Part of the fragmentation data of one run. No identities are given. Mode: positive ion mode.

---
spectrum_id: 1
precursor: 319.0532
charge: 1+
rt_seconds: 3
masses: [231.9949,250.0054,255.0107,273.0213,296.0703,301.1434,213.9848,57.0706,252.1927,227.1426,227.1660,258.9065,156.8731,272.8554,115.9372]
heights: [1000,808,364,154,87,81,77,75,69,66,64,61,61,60,58]

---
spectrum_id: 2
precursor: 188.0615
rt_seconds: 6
masses: [57.0706,165.0457,174.0509,137.0143,146.0197,182.9514,123.9454,163.9401,164.9419,156.0404,181.9505,55.9351,146.9612,128.9507,124.9459,105.9350,126.0551,90.9481,128.0707,56.9356,106.9354,111.0441]
heights: [1000,613,513,282,206,107,87,79,66,64,63,62,55,51,50,48,42,41,39,38,37,37]

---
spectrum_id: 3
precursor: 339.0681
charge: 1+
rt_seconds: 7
masses: [316.0525,84.9602,218.9057,288.0575,334.0625,298.0419,102.9707,306.0682,270.0460,80.9656,182.0112,55.0662]
heights: [1000,731,389,312,200,183,181,150,76,38,35,31]

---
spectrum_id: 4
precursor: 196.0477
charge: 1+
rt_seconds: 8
masses: [113.9638,131.9742,57.0706,172.9773,149.9613,125.9642,90.9482,72.9377,131.9510,173.0317,143.9744,167.9715,119.9510,190.9877,126.9720,136.0758,154.9903,144.9822,164.0704,177.9669,145.0002,140.9511]
heights: [1000,712,707,406,250,126,109,107,105,101,95,89,85,85,77,73,70,69,65,61,58,57]

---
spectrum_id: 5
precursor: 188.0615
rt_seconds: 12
masses: [57.0706,165.0457,174.0509,137.0145,146.0198,123.9453,163.9402,181.9508,55.9351,182.9524,164.9416,146.9613,128.0708,156.0404,111.0443,128.9507,126.0550,124.9461,106.9354,84.0449,135.9453,90.9481]
heights: [1000,586,540,311,175,93,79,76,75,71,63,62,55,53,41,41,40,39,38,37,35,34]

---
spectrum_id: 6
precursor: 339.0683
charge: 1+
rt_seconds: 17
masses: [316.0523,84.9603,221.1262,288.0579,334.0626,298.0411,102.9707,306.0687,120.9811,339.0690,270.0463,235.8745,176.1747,315.8854,110.8405,321.1332,273.2402,214.2391]
heights: [1000,749,275,242,214,194,156,127,77,63,48,42,41,38,36,35,35,35]

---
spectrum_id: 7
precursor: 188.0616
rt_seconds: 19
masses: [57.0706,165.0456,174.0509,137.0145,146.0196,123.9455,182.9530,55.9352,128.9510,163.9404,128.0710,181.9509,124.9460,156.0403,146.9615,105.9352,126.0551,90.9481,84.0449,164.9420,170.0811,119.9754]
heights: [1000,604,358,276,183,80,70,64,54,54,52,49,48,46,43,43,40,37,36,35,35,30]

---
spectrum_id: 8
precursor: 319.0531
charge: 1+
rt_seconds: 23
masses: [231.9948,250.0056,255.0106,273.0213,296.0710,213.9844]
heights: [1000,911,352,203,107,81]

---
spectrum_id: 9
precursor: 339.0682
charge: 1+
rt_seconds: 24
masses: [316.0523,84.9602,334.0637,288.0569,298.0417,102.9705,120.9810,306.0682,339.0672,315.8850,270.1253,276.0910]
heights: [1000,664,235,204,153,136,92,67,61,40,37,34]

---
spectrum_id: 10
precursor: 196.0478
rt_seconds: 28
masses: [113.9639,57.0706,131.9743,172.9774,149.9614,72.9377,177.9668,131.9508,119.9509,145.0005,90.9481,154.9901,167.9715,143.9746,164.0703,190.9879,141.0003,126.9720,125.9643,142.9668,136.0755,118.9431]
heights: [1000,743,681,222,220,127,111,106,103,93,92,88,80,76,76,72,71,69,68,54,50,48]

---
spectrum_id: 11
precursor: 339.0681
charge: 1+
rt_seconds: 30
masses: [316.0524,84.9602,288.0572,334.0624,298.0417,102.9705,306.0680,120.9809,315.8858,156.8525,62.0122,166.8799,60.0636,50.9928]
heights: [1000,686,278,243,189,125,93,83,46,31,29,29,25,25]

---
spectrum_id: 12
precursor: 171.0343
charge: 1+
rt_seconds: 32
masses: [148.0183,130.0079,97.0080,120.0237,130.0163,78.9976,102.0133]
heights: [1000,522,417,263,124,78,27]

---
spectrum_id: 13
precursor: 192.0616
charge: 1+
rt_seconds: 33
masses: [128.0193,146.0298,110.0090,100.0247,151.0352,82.0143,86.9932,105.0036,118.0351]
heights: [1000,184,177,93,47,45,31,27,23]

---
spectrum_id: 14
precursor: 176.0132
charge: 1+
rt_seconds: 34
masses: [125.0026,106.9922,158.0028,176.0133,97.0080,78.9976,148.0184,130.0079]
heights: [1000,500,456,271,145,45,35,24]

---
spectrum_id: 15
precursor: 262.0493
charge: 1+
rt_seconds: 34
masses: [239.0332,257.0437,216.0173,234.0278,220.9718,221.0226,262.0489]
heights: [1000,367,339,271,34,24,24]

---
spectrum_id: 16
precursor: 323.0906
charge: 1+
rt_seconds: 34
masses: [318.0852,300.0746,290.0902,262.0227,244.0122,216.0174,234.0278,272.0797,140.0162,282.0638,323.0913,160.0967,304.9232]
heights: [1000,853,252,230,188,111,95,90,58,46,37,30,24]

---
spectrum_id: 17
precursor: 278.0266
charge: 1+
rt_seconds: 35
masses: [231.9947,250.0052,255.0107,236.9487,213.9841,208.9547,273.0211,218.9044,272.9627,236.9203,254.9610,84.9601]
heights: [1000,745,162,156,70,63,58,45,45,35,23,21]

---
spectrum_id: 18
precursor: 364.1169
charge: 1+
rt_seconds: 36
masses: [318.0851,300.0745,215.9197,290.0903,244.0122,262.0228,201.1230,323.0916,110.0602,322.9358,282.0645,341.1007,234.0275,341.0565,272.0798,216.0171,340.9445,83.0608,140.0163,58.0658,304.9243]
heights: [1000,871,194,152,124,115,64,45,45,42,40,40,39,38,38,37,32,25,22,22,21]

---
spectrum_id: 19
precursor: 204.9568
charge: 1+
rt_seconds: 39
masses: [90.9771,187.1076,125.0709,181.9507,163.9404,146.9613,128.9509,169.0976,111.0556,113.0715]
heights: [1000,236,84,73,58,34,29,29,24,22]

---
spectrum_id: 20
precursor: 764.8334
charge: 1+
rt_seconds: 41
masses: [288.9217,215.1840,220.9341,424.8966,90.9771,226.9510,158.9640,356.9092,492.8853,748.8101,500.4221,547.4343,352.7430,75.9382,561.7283,544.6557,112.8789,216.2458,294.8770,419.7523,135.1034,56.9937]
heights: [1000,735,372,369,236,212,117,112,41,37,34,33,33,32,31,29,29,29,29,28,28,25]

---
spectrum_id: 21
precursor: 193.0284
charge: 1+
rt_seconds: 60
masses: [107.9602,146.9964,169.9602,151.9497,128.9860,110.9756,165.0070,170.0121,164.9846,149.0124,125.9705,170.0336,161.0287,152.0020,56.9655,147.1169]
heights: [1000,708,361,350,338,131,79,70,39,33,29,28,26,25,23,21]

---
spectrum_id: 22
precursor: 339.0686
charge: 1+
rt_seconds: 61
masses: [316.0524,84.9602,288.0574,334.0628,217.9105,298.0417,102.9707,306.0678,120.9811,339.0693,270.0466,293.0538]
heights: [1000,654,243,234,168,165,153,92,55,53,33,27]

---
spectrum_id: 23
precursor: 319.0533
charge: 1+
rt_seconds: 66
masses: [231.9949,250.0054,255.0108,273.0211,221.1261,213.9845,296.0712,278.0275,57.0706,240.0084,237.0008,269.7621]
heights: [1000,769,394,171,141,74,62,32,30,29,24,21]

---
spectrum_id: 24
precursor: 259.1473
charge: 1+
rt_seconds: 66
masses: [219.8736,244.1048,184.0835,236.0168,149.1318,213.1847,184.8859,155.9319,130.0861,69.0342]
heights: [1000,510,188,144,126,108,107,106,101,91]

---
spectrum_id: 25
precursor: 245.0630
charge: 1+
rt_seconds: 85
masses: [245.0632,72.0814,116.0708,138.0549,213.0372,149.1325,221.9314,84.0451,228.0866,221.9057,135.1173,83.0497,227.1762,133.0902,193.8298,99.9279,126.0551,60.0452,113.1035,119.0500]
heights: [1000,55,52,39,31,24,24,20,20,20,19,19,18,17,16,15,15,15,15,14]

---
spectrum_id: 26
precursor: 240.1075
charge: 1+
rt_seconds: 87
masses: [201.0733,218.1993,200.9855,144.9581,162.9690,224.1107,145.9613,146.9738,218.9919,163.9715,199.9771,224.0909,136.0756,182.1174,68.0303,124.0719,117.1180,60.0833,182.0810,104.0566,88.0339]
heights: [1000,580,302,241,232,157,156,142,141,83,79,68,65,62,50,47,47,45,45,45,43]

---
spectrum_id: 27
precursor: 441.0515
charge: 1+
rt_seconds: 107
masses: [441.0513,283.1285,285.1442,313.1393,299.1237,223.1075,253.1179,226.0710,361.1607,217.7524,314.1475,297.1443,237.0869,267.1333,227.1021,271.0926,241.1185,258.0970,265.1179,211.0708,426.0271,213.0871]
heights: [1000,405,220,64,35,29,29,28,24,24,23,22,22,21,21,19,19,17,17,17,16,14]

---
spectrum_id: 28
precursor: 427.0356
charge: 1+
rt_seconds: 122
masses: [427.0356,269.1130,271.1287,299.1235,220.9272,253.1181,239.1027,285.1081,244.0816,212.0550,213.0868,220.9631,220.9533,220.9428,283.1288,241.1182,223.1078,257.0775,300.1317,212.0793,203.0784,251.1019]
heights: [1000,364,148,48,38,22,22,21,19,19,15,15,15,15,14,14,14,12,11,10,10,10]

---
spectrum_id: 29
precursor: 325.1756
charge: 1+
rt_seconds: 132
masses: [325.1743,278.1385,136.0757,153.1022,279.1339,218.1174,307.1289,307.1643,250.1437,261.1359,235.1437,86.0969,208.1079,208.1334,212.0913,247.1440,155.0702,230.1176,140.0706,190.1226,124.0758,307.0917]
heights: [1000,508,454,447,299,204,183,165,102,91,81,74,67,64,57,55,52,51,48,47,43,41]

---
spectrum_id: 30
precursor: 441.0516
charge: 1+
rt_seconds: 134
masses: [441.0514,283.1286,285.1443,313.1392,299.1234,219.8421,226.0707,271.0918,258.0967,223.1074,211.0713,267.1332,227.1022,253.1180,314.1463,237.1229,297.1440,239.1022,237.0868,268.1052,251.1027,265.1184]
heights: [1000,359,187,64,35,32,30,29,26,22,22,21,18,18,18,16,16,15,14,14,13,12]

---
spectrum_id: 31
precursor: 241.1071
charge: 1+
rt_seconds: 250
masses: [181.0859,241.1059,195.1016,163.0752,209.0809,223.0961,135.0805,223.1080,167.0703,223.1325,219.8933,191.0702,107.0859,139.0754,177.0911,149.0596,121.0649,181.0493,93.0703,123.0807,205.1224,227.0555]
heights: [1000,965,693,661,637,625,546,513,491,427,374,359,351,348,329,323,311,304,276,273,272,241]

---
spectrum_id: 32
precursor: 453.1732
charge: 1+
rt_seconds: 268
masses: [453.1792,435.1351,435.1708,421.1589,389.1248,417.1182,417.1548,375.1083,357.0969,403.1439,357.1331,297.1118,375.1449,407.1350,283.0962,421.1223,399.1435,385.1274,329.1022,311.0912,301.1066,385.0912]
heights: [1000,663,617,495,465,403,359,348,346,340,322,298,298,296,288,267,253,249,241,240,237,237]

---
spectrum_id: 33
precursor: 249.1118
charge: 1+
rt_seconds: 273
masses: [249.1111,189.0910,203.1067,161.0959,175.0753,231.1014,217.0857,220.9376,189.0546,147.0801,231.1380,143.0853,175.1113,133.1012,161.0594,119.0855,221.0799,203.0701,221.1285,221.1169,171.0804,145.1013]
heights: [1000,468,326,270,261,256,154,153,143,132,130,123,123,122,121,118,117,111,111,109,103,91]

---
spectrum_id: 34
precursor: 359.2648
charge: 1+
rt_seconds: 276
masses: [359.2643,313.1431,210.1602,341.2556,299.1271,341.1385,309.0955,159.0802,263.0908,239.1059,281.1175,253.1220,249.0756,281.1007,114.0664,225.1268,341.1745,231.1016,327.1244,227.1062,211.1112,203.1062]
heights: [1000,108,99,71,70,57,55,47,46,46,45,45,41,41,40,40,38,37,36,36,36,36]

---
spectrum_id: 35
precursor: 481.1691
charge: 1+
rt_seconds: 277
masses: [481.1735,463.1645,449.1516,417.1551,385.1284,403.1418,399.1438,114.0916,463.1263,339.1221,431.1403,389.1246,86.0605,311.1269,445.1534,399.1078,297.1113,403.1030,371.1132,357.1317,308.8942,281.1162]
heights: [1000,443,377,271,258,248,247,245,238,234,231,216,215,206,203,202,201,195,193,182,178,176]

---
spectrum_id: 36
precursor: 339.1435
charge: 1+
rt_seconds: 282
masses: [339.1416,261.1113,321.1307,275.1268,307.1323,59.0498,233.1172,303.1216,233.0807,243.1016,205.0861,219.1017,247.0960,293.1354,215.1064,321.0959,201.0909,216.9956,173.0959,261.0757,279.1198,293.1010]
heights: [1000,916,911,725,619,534,532,530,523,522,522,521,504,492,486,478,473,453,449,421,399,399]

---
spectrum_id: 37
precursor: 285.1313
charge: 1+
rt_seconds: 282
masses: [285.1310,235.0961,207.1014,267.1229,193.0857,207.0652,189.0906,225.1122,225.0910,253.1062,179.0707,239.0917,249.1125,225.1273,161.0961,225.0755,165.0907,175.0755,253.0708,235.0603,220.9452,221.1174]
heights: [1000,96,94,89,81,69,67,66,55,53,49,46,46,46,42,41,41,41,38,36,36,36]

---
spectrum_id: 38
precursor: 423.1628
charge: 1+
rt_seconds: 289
masses: [423.1670,405.1562,345.1311,405.1194,387.1426,327.1217,391.1463,359.1468,331.0439,220.9429,285.1116,299.1264,345.0958,313.1059,377.1199,317.1007,387.1078,377.1566,373.1292,271.0958,341.1374,359.1108]
heights: [1000,604,603,464,447,433,412,396,395,335,326,321,316,308,301,293,281,279,278,277,275,267]

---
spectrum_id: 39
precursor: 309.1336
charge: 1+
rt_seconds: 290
masses: [309.1318,291.1203,277.1204,231.1014,263.1271,249.1112,203.1068,217.0860,245.1169,221.0807,189.0910,203.0703,217.1219,175.0753,264.1229,263.0916,161.0959,235.0961,249.0753,277.1060,221.1173,273.1113]
heights: [1000,499,427,410,405,371,367,325,309,301,270,259,253,248,244,224,222,220,202,193,180,180]

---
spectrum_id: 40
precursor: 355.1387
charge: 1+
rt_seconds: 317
masses: [337.1271,277.1070,355.1366,231.1015,217.0859,305.1013,291.1225,323.1107,259.0966,309.1316,249.1123,235.0968,295.1172,263.0913,203.1069,245.1172,319.1175,189.0911,173.0963,245.0804,203.0696,175.0755]
heights: [1000,934,882,810,673,649,625,609,603,602,593,587,582,556,488,487,458,440,393,392,363,363]

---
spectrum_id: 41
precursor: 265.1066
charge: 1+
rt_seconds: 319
masses: [265.1053,233.0808,191.0702,205.0863,219.1017,247.1328,163.0753,177.0909,205.1223,247.0966,159.0805,219.1379,187.0753,149.0597,159.1170,191.1064,59.0499,161.0961,187.1118,173.0958,173.0598,149.0960]
heights: [1000,462,316,184,128,124,118,109,108,102,91,85,83,71,68,66,66,59,57,56,52,52]

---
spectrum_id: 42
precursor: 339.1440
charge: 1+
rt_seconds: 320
masses: [339.1412,321.1323,261.1121,233.1171,293.1367,279.1212,219.1014,247.0963,307.1157,215.1066,201.0911,275.1279,243.1015,289.1071,173.0961,229.0858,233.0807,261.0757,205.0860,293.1011,303.1229,229.1223]
heights: [1000,554,511,424,406,404,350,340,328,317,307,303,297,294,257,239,230,220,213,212,208,207]

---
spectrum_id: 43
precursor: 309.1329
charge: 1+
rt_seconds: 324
masses: [309.1318,249.1118,231.1016,263.1277,291.1210,203.1066,189.0911,277.1047,245.1169,59.0499,217.0861,217.1226,175.0752,249.0761,161.0959,291.1582,235.0963,263.0913,207.1019,249.1240,175.1118,259.0956]
heights: [1000,466,439,435,407,402,337,324,276,272,261,240,227,226,221,218,212,192,184,182,179,176]

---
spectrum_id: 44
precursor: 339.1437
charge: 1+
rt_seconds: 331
masses: [339.1412,321.1325,261.1118,293.1376,233.1170,275.1276,307.1154,279.1211,201.0911,247.0963,219.1016,289.1067,215.1066,243.1015,303.1226,173.0961,205.0860,159.0802,187.0754,229.0864,265.1057,191.1062]
heights: [1000,442,440,367,358,328,327,326,304,304,296,271,261,240,236,209,208,197,195,186,178,176]

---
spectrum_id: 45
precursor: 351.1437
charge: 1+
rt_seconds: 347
masses: [351.1411,333.1323,273.1115,305.1380,245.1170,333.1682,217.0870,291.1218,259.1326,259.0964,231.1015,287.1272,319.1148,213.0911,203.1064,217.1220,255.1017,227.1066,301.1065,315.1220,315.1581,185.0960]
heights: [1000,368,334,327,327,272,267,254,235,231,229,216,214,206,195,184,172,170,158,146,142,140]

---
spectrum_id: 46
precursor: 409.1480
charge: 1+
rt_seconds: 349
masses: [409.1472,391.1383,331.1169,349.1266,345.1333,377.1219,363.1433,391.1751,359.1117,303.1221,299.1275,271.1328,331.1522,313.1071,243.1017,257.1173,285.1115,373.1644,271.0962,317.1376,317.1020,289.1069]
heights: [1000,364,282,248,236,235,227,224,206,193,192,188,188,182,177,169,167,167,165,151,147,142]

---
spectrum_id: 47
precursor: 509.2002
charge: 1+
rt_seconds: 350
masses: [509.2013,491.1923,477.1420,491.1549,220.9465,220.9623,459.1649,431.1330,413.1222,431.1695,459.1286,399.1441,353.1383,449.1442,445.1490,473.1800,343.1169,427.1386,413.1581,477.1823,283.0962,353.1006]
heights: [1000,755,675,671,662,650,632,583,581,565,533,512,511,507,449,440,417,400,394,387,366,364]

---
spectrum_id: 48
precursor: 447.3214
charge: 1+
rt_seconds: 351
masses: [447.3215,429.3117,429.1909,369.1323,415.1409,184.1333,429.1544,387.1438,341.1380,401.1608,327.1228,369.1701,383.1475,309.1482,229.1222,411.1810,295.1320,383.1849,109.0651,373.1647,355.1191,281.1184]
heights: [1000,177,163,156,151,134,126,110,108,95,88,83,82,78,77,76,75,75,74,72,70,70]

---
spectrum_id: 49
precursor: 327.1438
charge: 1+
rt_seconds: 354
masses: [295.1174,249.1121,235.0965,214.9485,327.1418,277.1069,267.1226,309.1328,217.0858,189.0910,231.1016,214.9618,221.1173,175.0753,207.1017,281.1382,263.0920,203.1065,221.0808,245.0809,253.1069,263.1279]
heights: [1000,841,822,783,780,726,713,701,631,569,500,492,479,471,447,435,426,385,360,329,318,316]

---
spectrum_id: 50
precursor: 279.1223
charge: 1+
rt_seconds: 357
masses: [279.1213,149.0598,219.1017,247.0963,233.1171,201.0910,261.1118,173.0962,191.1066,205.0860,159.0806,219.1378,261.1483,177.0913,187.0755,167.0705,187.1120,205.1222,145.1012,219.0658,215.1065,219.2160]
heights: [1000,765,383,332,247,218,211,207,195,194,170,160,132,125,117,114,112,105,105,99,96,95]

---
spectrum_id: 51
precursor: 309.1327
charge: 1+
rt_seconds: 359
masses: [309.1319,249.1118,231.1013,291.1222,263.1277,189.0909,203.1067,277.1057,215.9798,217.0860,121.0650,245.1172,291.1588,235.0963,217.1223,175.0752,259.0966,215.9932,221.1172,249.0755,175.1118,203.0702]
heights: [1000,395,331,320,284,276,265,261,223,203,198,188,177,164,163,158,150,144,128,123,121,116]

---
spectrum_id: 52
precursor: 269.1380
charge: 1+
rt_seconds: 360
masses: [269.1367,237.1121,191.1066,177.0910,209.1172,205.0860,251.1278,195.1016,209.0809,163.0754,219.1014,149.0962,191.0702,135.0805,237.0764,149.0597,131.0856,223.1330,205.1221,159.0805,177.0549,107.0860]
heights: [1000,916,548,490,471,455,279,262,237,214,197,188,155,145,145,144,143,143,131,119,115,113]

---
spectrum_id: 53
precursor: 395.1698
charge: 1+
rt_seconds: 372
masses: [395.1682,317.1382,377.1588,363.1425,331.1535,345.1329,299.1273,257.1172,303.1223,289.1431,359.1483,271.1331,349.1272,335.1475,289.1064,349.1634,335.1120,229.0862,363.1055,275.1274,243.1013,317.1030]
heights: [1000,549,522,446,445,369,357,346,330,324,320,312,309,302,298,294,270,269,263,260,252,246]

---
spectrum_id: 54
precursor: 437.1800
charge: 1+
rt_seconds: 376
masses: [437.1786,419.1694,359.1493,387.1434,405.1504,345.1333,218.9054,405.1212,327.1230,299.1279,359.1111,341.1379,419.1327,401.1589,391.1389,377.1576,391.1723,373.1645,317.1382,331.1521,373.1275,241.1216]
heights: [1000,346,341,285,258,240,217,214,210,204,198,193,183,180,179,178,165,164,160,156,155,151]

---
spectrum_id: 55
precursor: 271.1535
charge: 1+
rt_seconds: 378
masses: [221.1171,271.1518,239.1277,203.1065,179.1065,239.0914,193.1225,179.0701,193.0858,157.0496,175.1117,211.0967,161.0961,151.0754,211.1111,207.0654,221.0809,165.0912,220.9453,137.0596,107.0859,115.0757]
heights: [1000,926,821,454,331,328,254,236,229,210,197,179,161,153,122,116,115,115,110,109,105,98]

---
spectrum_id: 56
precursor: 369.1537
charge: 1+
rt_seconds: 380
masses: [291.1226,231.1015,337.1269,369.1496,259.0966,351.1419,319.1177,309.1317,277.1071,245.1172,273.1120,323.1463,203.1067,217.0860,263.1276,305.1378,189.0911,249.1121,217.1219,220.9486,305.1021,277.1441]
heights: [1000,904,893,835,671,670,669,636,602,577,535,520,500,483,469,438,423,407,392,390,362,361]

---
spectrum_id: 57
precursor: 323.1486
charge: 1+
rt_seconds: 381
masses: [323.1467,245.1172,305.1381,263.1275,203.1066,217.1223,291.1219,249.1120,231.1015,277.1435,235.1326,259.1327,189.0911,305.1740,217.0860,273.1117,263.0917,231.1378,199.1118,161.0960,287.1278,227.1065]
heights: [1000,293,268,238,216,206,202,195,192,181,177,165,152,145,136,134,132,124,116,110,104,104]

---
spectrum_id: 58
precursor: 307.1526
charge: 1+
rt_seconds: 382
masses: [307.1517,247.1327,289.1431,247.0962,83.0497,187.1117,229.1223,275.1268,201.0910,233.1172,215.1065,261.1484,201.1273,219.1015,275.0902,173.0961,159.1169,229.0859,261.1120,243.1378,187.0753,289.1065]
heights: [1000,124,124,117,117,104,97,96,86,86,81,76,72,71,65,65,60,60,58,56,55,53]

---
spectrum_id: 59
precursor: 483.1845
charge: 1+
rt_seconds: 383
masses: [483.1833,405.1544,220.9568,387.1439,93.0704,433.1486,119.0858,327.1222,285.1120,451.1606,275.2008,391.1382,289.1064,313.1064,81.0705,95.0860,405.1174,299.1273,299.0915,359.1490,85.0653,257.1176]
heights: [1000,813,699,637,597,537,499,457,454,453,450,442,406,405,387,375,373,360,356,353,340,337]

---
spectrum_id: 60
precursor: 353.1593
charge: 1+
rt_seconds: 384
masses: [353.1575,275.1276,335.1482,321.1325,303.1223,261.1120,293.1375,229.1221,233.1169,215.1066,243.1017,247.1329,317.1379,289.1419,307.1530,187.1116,201.0908,257.1170,247.0968,229.0861,219.1018,293.1019]
heights: [1000,568,519,428,399,386,384,330,310,310,296,293,269,257,253,253,247,246,233,231,226,219]

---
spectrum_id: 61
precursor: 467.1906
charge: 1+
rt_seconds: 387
masses: [467.1887,389.1593,357.1335,449.1803,417.1539,371.1480,375.1427,435.1645,449.1445,403.1383,389.1234,297.1128,407.1694,315.1226,343.1531,329.1388,339.1227,417.1180,329.1017,311.1272,371.1128,283.0959]
heights: [1000,543,464,463,450,392,384,333,309,304,292,278,276,275,273,267,263,257,255,253,244,236]

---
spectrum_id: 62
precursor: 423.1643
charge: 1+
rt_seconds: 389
masses: [423.1628,218.1153,391.1387,363.1429,405.1541,345.1326,331.1172,373.1272,405.1906,285.1118,243.1013,317.1387,377.1576,313.1074,387.1434,299.1281,359.1488,345.1703,257.1171,327.1233,239.1068,327.1586]
heights: [1000,266,253,250,237,225,172,170,169,160,146,142,138,136,135,133,132,128,118,114,113,113]

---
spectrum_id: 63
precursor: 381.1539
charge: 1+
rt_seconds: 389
masses: [381.1526,363.1425,349.1271,303.1225,363.1794,275.1276,261.1118,321.1322,335.1481,331.1176,275.1640,243.1015,289.1064,289.1432,317.1382,257.1168,215.1067,303.1581,229.1221,345.1689,285.1118,247.0961]
heights: [1000,363,353,352,312,283,257,252,250,241,235,233,219,218,209,195,191,188,183,181,176,172]

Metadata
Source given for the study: environmental samples
Preparation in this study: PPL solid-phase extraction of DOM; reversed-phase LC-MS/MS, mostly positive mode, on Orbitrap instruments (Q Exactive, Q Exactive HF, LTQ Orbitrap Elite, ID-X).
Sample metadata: method: laboratory 8; material: algae extract 15% in marine DOM; extract: PPL solid-phase extraction
Project: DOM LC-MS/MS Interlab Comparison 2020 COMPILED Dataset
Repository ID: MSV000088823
